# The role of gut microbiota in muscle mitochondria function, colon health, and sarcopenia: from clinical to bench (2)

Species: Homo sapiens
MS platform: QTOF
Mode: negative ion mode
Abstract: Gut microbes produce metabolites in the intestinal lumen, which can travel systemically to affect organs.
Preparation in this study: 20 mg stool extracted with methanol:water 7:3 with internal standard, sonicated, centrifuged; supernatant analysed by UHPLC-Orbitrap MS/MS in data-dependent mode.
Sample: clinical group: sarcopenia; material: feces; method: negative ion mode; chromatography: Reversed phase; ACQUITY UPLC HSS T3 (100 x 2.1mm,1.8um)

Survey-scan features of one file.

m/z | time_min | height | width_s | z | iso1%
551.393 | 8.89 | 2.9e2 | 6 | - | -
225.926 | 8.90 | 6.2e2 | 17 | - | -
567.332 | 8.90 | 2.8e2 | 4 | - | -
507.323 | 8.91 | 1.5e3 | 5 | 1 | 32
556.326 | 8.91 | 7.8e2 | 4 | - | -
553.349 | 8.91 | 4.4e2 | 3 | - | -
505.351 | 8.91 | 3.7e2 | 26 | - | -
477.321 | 8.93 | 3.4e2 | 9 | - | -
212.911 | 8.93 | 2.8e2 | 5 | - | -
495.277 | 8.95 | 5.0e2 | 14 | - | -
146.966 | 8.96 | 9.7e2 | 42 | - | -
241.793 | 8.96 | 4.3e2 | 3 | - | -
197.906 | 8.96 | 3.2e2 | 8 | - | -
267.156 | 8.97 | 5.2e2 | 2 | - | -
578.217 | 8.98 | 4.1e2 | 9 | - | -
355.263 | 8.98 | 5.1e2 | 18 | - | -
204.970 | 8.99 | 3.1e2 | 9 | - | -
536.207 | 9.03 | 1.6e3 | 4 | 1 | 37
199.170 | 9.03 | 1.4e3 | 32 | - | -
521.258 | 9.03 | 8.2e2 | 4 | - | -
873.569 | 9.03 | 7.2e2 | 2 | - | -
243.195 | 9.03 | 4.1e2 | 2 | - | -
433.331 | 9.03 | 3.2e2 | 2 | - | -
551.393 | 9.03 | 3.0e2 | 3 | - | -
82.954 | 9.04 | 3.7e2 | 5 | - | -
233.154 | 9.04 | 3.3e2 | 2 | - | -
536.311 | 9.04 | 3.1e2 | 7 | - | -
160.936 | 9.04 | 2.9e2 | 3 | - | -
525.322 | 9.05 | 4.5e2 | 7 | - | -
269.211 | 9.07 | 7.9e2 | 3 | - | -
255.196 | 9.07 | 4.8e2 | 44 | - | -
430.298 | 9.08 | 3.9e2 | 5 | - | -
379.201 | 9.09 | 3.8e2 | 2 | - | -
529.220 | 9.09 | 2.9e2 | 5 | - | -
406.220 | 9.10 | 1.2e3 | 3 | - | -
507.322 | 9.10 | 8.1e2 | 4 | - | -
403.244 | 9.10 | 7.3e2 | 3 | - | -
556.324 | 9.11 | 8.1e2 | 3 | - | -
197.962 | 9.11 | 6.0e2 | 25 | - | -
571.272 | 9.11 | 5.9e2 | 3 | - | -
